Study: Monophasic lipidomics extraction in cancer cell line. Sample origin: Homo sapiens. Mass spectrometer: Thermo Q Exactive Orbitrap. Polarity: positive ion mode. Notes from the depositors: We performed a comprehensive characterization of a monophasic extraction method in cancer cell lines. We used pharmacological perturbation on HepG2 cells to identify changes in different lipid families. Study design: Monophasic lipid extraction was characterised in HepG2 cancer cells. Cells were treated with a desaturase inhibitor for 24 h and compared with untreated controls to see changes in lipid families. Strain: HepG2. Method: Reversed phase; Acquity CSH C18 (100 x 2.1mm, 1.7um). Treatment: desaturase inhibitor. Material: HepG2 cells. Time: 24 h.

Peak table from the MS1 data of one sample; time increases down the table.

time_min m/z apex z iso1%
11.19 742.6348 3.8e5 1 48
11.20 1055.6186 1.1e6 1 58
11.20 1153.5958 1.0e6 1 53
11.20 1077.6000 3.0e5 1 73
11.21 935.6595 4.3e6 1 54
11.21 957.6412 1.5e6 1 54
11.21 1175.5774 8.5e5 1 61
11.21 1049.6012 4.7e5 1 58
11.21 1169.5612 3.3e5 1 70
11.21 1004.7627 2.6e5 1 60
11.22 844.6792 3.9e6 1 55
11.22 632.6346 6.4e5 1 44
11.22 853.6539 5.2e5 1 45
11.22 876.6897 3.7e5 1 74
11.22 896.7103 3.1e5 1 56
11.22 329.0057 2.3e5 - -
11.23 739.4867 3.2e6 1 42
11.23 597.5464 2.8e6 1 44
11.23 628.5873 7.7e5 1 38
11.23 367.3208 7.2e5 1 28
11.23 854.7051 6.5e5 1 69
11.23 831.4460 5.4e5 1 41
11.23 1147.5790 5.3e5 1 50
11.23 710.6048 4.5e5 1 49
11.23 1132.2954 4.1e5 1 70
11.23 1130.2954 3.5e5 1 97
11.23 852.6468 3.2e5 - -
11.23 670.6361 3.1e5 1 48
11.23 274.2741 2.9e5 - -
11.24 635.5015 4.8e6 1 42
11.24 623.5612 8.4e5 1 44
11.24 929.4234 6.8e5 1 48
11.24 655.5987 6.1e5 - -
11.24 876.6476 5.6e5 1 43
11.24 300.1447 4.5e5 - -
11.24 1071.3650 2.4e5 1 39
11.25 684.6503 1.7e6 1 47
11.25 656.6201 1.2e6 1 45
11.25 992.7617 1.1e6 1 61
11.25 859.4445 6.6e5 1 55
11.25 951.4056 5.5e5 1 38
11.25 894.6949 3.6e5 1 58
11.25 957.4217 3.4e5 1 38
11.25 837.4637 3.2e5 1 39
11.27 661.5171 1.5e6 1 40
11.27 631.5663 1.3e6 1 37
11.27 339.2897 1.1e6 1 21
11.27 1014.7438 4.4e5 1 75
11.27 698.6665 3.8e5 1 54
11.27 1049.3823 3.1e5 1 38
11.27 654.6037 2.9e5 - -
11.27 647.4589 2.7e5 1 38
11.27 1077.3814 2.2e5 1 50
11.28 671.5591 2.5e6 1 46
11.28 810.6827 2.3e6 1 57
11.28 826.6329 1.1e6 1 51
11.28 670.6114 4.3e5 - -
11.28 848.6134 3.0e5 1 52
11.28 977.4219 2.2e5 1 53
11.29 478.3901 1.8e6 - -
11.29 765.5028 1.4e6 1 44
11.29 682.6367 4.8e5 1 45
11.29 885.4613 4.3e5 1 44
11.29 696.6270 3.2e5 1 55
11.29 866.6490 2.8e5 1 59
11.29 791.5189 2.4e5 1 40
11.29 955.4402 2.3e5 1 48
11.30 366.2645 3.2e6 1 23
11.30 380.2802 1.1e6 1 25
11.30 970.6343 8.4e5 1 52
11.30 710.6669 8.1e5 1 48
11.30 766.7087 4.3e5 1 55
11.30 1090.5943 2.7e5 1 57
11.31 636.6305 4.2e6 1 45
11.31 658.6111 2.7e5 1 42
11.31 724.6836 2.6e5 1 50
11.34 373.9122 3.5e5 - -
11.35 610.6151 4.6e6 1 44
11.35 692.7628 4.0e5 - -
11.35 697.7194 4.0e5 1 45
11.35 632.5971 2.5e5 1 55
11.36 580.6042 1.8e6 1 42
11.36 800.6990 1.2e6 1 53
11.36 772.2753 7.4e5 1 74
11.36 667.7082 6.8e5 1 51
11.36 572.8043 5.5e5 - -
11.36 681.7249 3.3e5 1 49
11.36 354.8674 3.2e5 - -
11.37 822.6804 5.6e5 1 54
11.37 430.8628 3.2e5 - -
11.38 666.6399 3.2e5 1 46
11.38 988.7668 2.5e5 1 53
11.39 656.5830 3.6e5 1 49
11.39 662.6440 2.3e5 1 40
11.40 790.5702 9.2e5 1 47
11.40 686.5852 4.2e5 1 51
11.40 910.5293 4.2e5 1 44
11.40 612.6082 3.0e5 1 43
11.40 828.6482 2.2e5 1 58
11.40 1002.4907 2.2e5 1 52
11.41 692.6666 1.3e6 1 42
11.41 976.7669 9.7e5 1 64
11.41 779.7610 5.7e5 1 56
11.41 721.7184 5.6e5 1 59
11.41 838.7147 5.1e5 1 55
11.41 998.7488 4.9e5 1 75
11.41 654.6396 4.6e5 1 53
11.41 765.7448 4.3e5 1 55
11.41 707.7035 3.1e5 1 65
11.41 726.6614 2.9e5 1 45
11.41 706.6832 2.8e5 - -
11.41 692.6206 2.8e5 - -
11.41 719.7384 2.8e5 - -
11.41 763.7645 2.7e5 1 43
11.41 761.6866 2.7e5 1 57
11.41 888.5467 2.4e5 1 48
11.41 860.6966 2.3e5 1 58
11.42 424.3641 2.9e5 - -
11.43 843.7323 8.2e5 1 66
11.44 829.7164 5.0e6 1 52
11.44 693.7230 7.9e5 1 52
11.44 607.6231 6.7e5 1 23
11.44 802.6332 6.2e5 1 55
11.44 884.5130 4.4e5 1 46
11.44 707.7396 3.5e5 1 50
11.44 851.6980 3.5e5 1 48
11.44 976.4738 2.6e5 1 48
11.45 666.6514 1.8e6 1 41
11.45 764.5506 8.1e5 1 48
11.45 695.7030 8.1e5 1 46
11.45 739.7290 6.0e5 1 48
11.45 660.5700 5.3e5 1 41
11.45 680.6674 5.3e5 1 28
11.45 586.5934 4.2e5 1 39
11.45 735.6736 4.0e5 1 59
11.45 862.5315 2.2e5 1 56
11.46 954.6374 1.0e6 1 54
11.46 753.7451 5.5e5 1 64
11.46 681.6914 4.1e5 1 54
11.46 858.6951 2.4e5 1 57
11.47 852.6485 7.4e5 1 55
11.48 1070.3298 7.3e5 1 102
11.48 628.5871 5.2e5 1 40
11.48 1074.5965 4.4e5 1 48
11.48 899.8030 4.1e5 1 63
11.48 1172.5757 2.7e5 1 44
11.48 913.8186 2.6e5 1 57
11.48 794.6870 3.0e6 1 53
11.48 839.6974 7.5e5 1 53
11.48 937.6757 5.1e5 1 56
11.48 850.6529 4.9e5 1 56
11.48 633.5433 4.0e5 1 43
11.48 652.6246 3.4e5 1 45
11.48 634.6142 2.4e5 1 50
11.48 959.6568 2.2e5 1 66
11.49 674.6457 3.5e5 1 46
11.51 842.7084 2.2e5 1 40
11.53 854.7009 5.4e5 1 50
11.53 496.8076 4.6e5 - -
11.54 630.6198 4.6e6 1 45
11.54 670.6122 1.4e6 1 51
11.55 735.7357 2.5e6 1 56
11.55 749.7512 1.4e6 1 54
11.55 670.7810 3.7e5 - -
11.56 452.8448 7.6e5 - -
11.56 852.6918 6.6e5 1 48
11.56 828.6869 4.7e5 - -
11.56 392.9431 3.8e5 - -
11.56 824.6924 3.1e5 1 51
11.57 830.7189 1.9e6 1 38
11.57 395.8941 2.4e5 - -
11.58 263.2697 6.9e5 - -
11.59 933.2725 5.4e5 1 94
11.60 654.6048 3.8e5 1 43
11.61 633.5447 7.1e5 1 45
11.61 628.5892 5.3e5 1 42
11.61 659.5603 3.3e5 1 44
11.62 696.6305 3.3e5 1 46
11.62 458.8621 2.7e5 - -
11.63 662.6461 3.8e6 1 47
11.63 705.7246 1.0e6 1 52
11.63 644.6357 9.6e5 1 46
11.63 804.6857 8.2e5 1 54
11.63 763.7670 4.2e5 1 50
11.63 684.6281 3.5e5 1 49
11.63 656.5844 3.4e5 1 48
11.63 722.6460 2.8e5 1 50
11.63 726.6619 2.7e5 1 50
11.64 367.3366 2.5e6 1 30
11.64 792.8298 1.5e6 1 57
11.64 806.8455 8.8e5 1 60
11.64 810.6388 3.4e5 1 49
11.66 524.4598 1.1e6 1 44
11.66 632.6318 3.8e5 1 48
11.66 523.4523 3.1e5 - -
11.67 737.7507 3.0e6 1 54
11.67 672.6273 1.9e6 1 46
11.67 751.7660 1.4e6 1 51
11.67 682.5991 2.6e5 1 54
11.67 765.5792 2.6e5 - -
11.67 694.6834 2.5e5 1 47
11.68 636.6302 4.0e6 1 47
11.68 269.2268 1.8e6 1 23
11.68 618.6199 1.4e6 1 44
11.68 830.6997 6.9e5 1 42
11.68 658.6115 4.0e5 1 44
11.69 550.4755 1.2e6 1 48
11.69 723.7349 9.5e5 1 51
11.69 826.7142 5.0e5 1 54
11.69 549.4681 3.8e5 - -
11.69 398.8409 3.2e5 - -
11.69 848.6958 2.3e5 1 62
11.70 831.7334 3.9e5 1 61
11.71 711.7349 3.9e6 1 50
11.71 646.6119 2.7e6 1 44
11.71 725.7504 2.0e6 1 50
11.71 700.6286 6.4e5 1 45
11.71 766.5716 3.2e5 1 46
11.72 630.5506 5.2e5 1 43
11.72 764.5759 4.7e5 - -
11.72 606.6162 4.6e5 1 42
11.72 668.6670 3.3e5 1 45
11.72 814.7147 2.7e6 1 54
11.72 836.6962 1.3e6 1 53
11.72 714.6441 2.2e5 1 52
11.73 714.7458 3.6e5 - -
11.74 742.7441 3.0e5 - -
11.76 662.6460 4.1e6 1 48
11.76 644.6350 1.1e6 1 47
11.76 749.7509 9.1e5 1 51
11.76 763.7668 5.5e5 1 57
11.76 684.6282 3.6e5 1 48
11.76 676.6618 3.3e5 1 47
11.77 668.6563 1.8e6 1 50
11.81 737.7508 3.6e6 1 54
11.81 658.6118 3.0e6 1 47
11.81 814.6722 1.9e6 1 59
11.81 883.7418 4.4e5 1 59
11.81 680.6678 3.4e5 1 40
11.81 897.7575 2.5e5 1 46
11.82 826.7145 5.6e5 1 50
11.82 848.6994 3.6e5 1 42
11.82 778.5680 3.0e5 1 53
11.82 796.6376 2.7e5 1 67
11.82 819.6277 2.5e5 1 62
11.82 767.7615 2.4e5 1 72
11.84 666.6411 1.0e6 1 50
11.85 648.6301 6.6e5 1 46
11.86 846.6967 1.4e6 1 54
11.87 898.7269 2.6e5 - -
11.88 376.8490 2.3e5 - -
11.89 664.6622 1.3e6 1 48
11.90 872.7123 8.3e5 1 54
11.91 843.7340 1.2e6 1 56
11.93 638.6465 1.8e6 1 45
11.94 633.5834 4.5e5 1 44
11.95 607.5676 1.9e6 1 44
11.95 673.5756 1.3e6 1 44
11.95 846.2946 7.3e5 1 83
11.95 1144.3504 4.1e5 1 108
11.95 668.6206 1.6e6 1 46
11.95 887.4781 2.6e5 1 45
11.96 647.5602 4.9e6 1 43
11.96 642.6050 3.8e6 1 44
11.96 767.5190 7.1e5 1 45
11.96 663.5340 5.4e5 1 42
11.96 712.6833 4.5e5 1 56
11.96 341.3058 4.4e5 1 22
11.97 694.6362 5.1e5 1 50
11.97 699.5916 3.5e5 1 46
12.00 768.7248 1.9e6 1 57
12.00 794.7403 1.2e6 1 60
12.00 698.6461 9.3e5 1 50
12.00 782.7403 8.0e5 1 60
12.00 724.6622 7.7e5 1 53
12.00 808.7558 5.6e5 1 61
12.00 681.6197 3.1e5 1 52
12.00 703.6017 2.2e5 1 54
12.01 664.6618 1.6e6 1 46
12.03 993.7724 2.1e6 1 69
12.03 1063.8513 5.8e5 1 75
12.03 998.7276 5.6e5 1 72
12.03 653.5518 5.2e5 1 47
12.03 1077.8666 2.8e5 1 86
12.03 1014.6956 2.6e5 1 41
12.04 382.8665 2.3e6 - -
12.04 474.8268 7.5e5 - -
12.04 594.7862 4.9e5 - -
12.04 735.7716 2.3e5 1 45
12.05 600.8035 1.1e6 - -
12.05 635.6549 4.5e5 1 25
12.05 721.7561 4.4e5 1 52
12.05 414.9252 2.7e5 - -
12.05 834.7064 2.6e5 - -
12.06 725.7508 9.7e5 1 51
12.06 660.6278 7.1e5 1 48
12.07 620.6329 2.3e5 1 45
12.08 608.6356 2.2e6 1 43
12.08 695.7401 8.5e5 1 52
12.08 709.7556 4.7e5 1 49
12.09 720.6887 2.2e5 1 52
12.10 676.6614 3.4e6 1 51
12.10 763.7663 6.9e5 1 54
12.10 684.6145 5.1e5 1 52
12.10 754.6932 4.0e5 1 55
12.10 932.6825 2.6e5 - -
12.10 658.6504 8.4e5 1 49
12.10 1007.2906 4.9e5 1 92
12.10 777.7824 4.1e5 1 47
12.10 818.7394 3.1e5 - -
12.10 910.7000 2.6e5 - -
12.11 698.7802 3.8e5 - -
12.11 812.7235 3.6e5 - -
12.11 790.7400 2.9e5 - -
12.11 916.7159 2.7e5 - -
12.12 578.8220 3.0e5 - -
12.13 840.7284 6.7e5 1 53
12.13 862.7103 3.8e5 1 46
12.14 710.6308 2.7e5 - -
12.15 792.5860 1.1e6 1 51
12.15 723.7344 5.9e5 1 50
12.15 912.5450 5.3e5 1 47
12.15 890.5629 3.2e5 1 57
12.15 709.7211 3.2e5 1 52
12.15 765.7798 3.2e5 1 58
12.15 1010.5221 2.8e5 1 48
12.15 614.6243 2.6e5 1 50
12.15 1130.4815 2.6e5 1 46
12.16 694.6825 1.1e6 1 45
12.16 781.7761 6.4e5 1 56
12.16 688.6009 4.3e5 1 53
12.16 845.7476 3.5e5 1 68
12.16 1004.5049 2.6e5 1 57
12.16 763.7045 2.3e5 1 46
12.17 767.7602 4.6e5 1 57
12.18 732.6186 3.3e5 1 49
12.19 786.7013 1.1e6 1 55
12.19 699.5966 8.8e5 1 48
12.19 800.7174 6.6e5 1 58
12.19 781.5125 3.5e5 1 41
12.19 802.6936 3.0e5 1 58
12.23 480.8442 6.4e5 - -
12.24 360.8846 5.3e5 - -
12.25 262.9074 1.7e6 - -
12.25 302.1449 3.9e5 - -
12.26 536.4389 2.6e6 1 50
12.26 535.4315 6.3e5 - -
12.27 249.2541 3.8e5 - -
12.29 301.1415 2.2e6 - -
12.32 413.2671 6.5e5 1 27
12.34 678.6774 1.8e6 1 51
12.34 502.8259 8.0e5 - -
12.34 622.7852 5.8e5 - -
12.34 616.7694 3.9e5 - -
12.34 720.7623 3.4e5 - -
12.36 812.6571 1.1e6 1 59
12.36 765.7820 6.4e5 1 54
12.36 882.7354 3.2e5 1 86
12.36 795.6323 2.5e5 1 72
12.36 817.6117 2.4e5 1 69
12.36 664.6616 4.1e6 1 47
12.36 646.6513 1.2e6 1 46
12.36 751.7665 9.4e5 1 56
12.36 686.6435 4.4e5 1 47
12.39 674.6430 2.2e6 1 47
12.39 864.7664 2.4e5 1 53
12.39 794.6042 2.4e5 1 44
12.40 739.7665 2.9e6 1 54
12.40 753.7818 1.5e6 1 53
12.40 383.3315 2.6e5 1 31
12.40 634.6464 3.3e5 1 47
12.40 934.8449 2.5e5 - -
12.42 622.6513 4.4e5 1 49
12.42 281.1654 3.0e5 - -
12.43 552.4911 2.7e5 1 50
12.43 269.2270 2.4e5 1 24
12.45 920.3139 7.5e5 1 85
12.45 696.6904 4.1e5 1 50
12.48 646.6513 7.6e5 1 47
12.49 664.6622 2.7e6 1 46
12.49 751.7670 7.1e5 1 54
12.49 765.7822 3.7e5 1 53
12.49 686.6441 2.4e5 - -
12.49 874.7275 3.2e5 1 51
12.50 906.8509 2.7e5 1 63
12.50 726.6999 2.2e5 1 52
12.51 852.7254 2.3e5 1 71
12.52 367.3367 2.5e6 1 31
12.53 935.8536 3.4e5 1 83
12.53 848.7503 2.8e5 1 59
12.55 1054.3001 4.6e6 1 103
12.55 1081.3102 2.8e5 1 102
12.56 941.8067 3.5e5 1 65
12.57 716.6723 1.1e6 1 57
12.58 696.6521 8.8e5 1 46
12.58 701.6070 6.2e5 1 47
12.58 666.6778 1.4e6 1 52
12.58 967.8226 8.5e5 1 64
12.58 547.4737 5.6e5 - -
12.58 573.4894 5.5e5 1 37
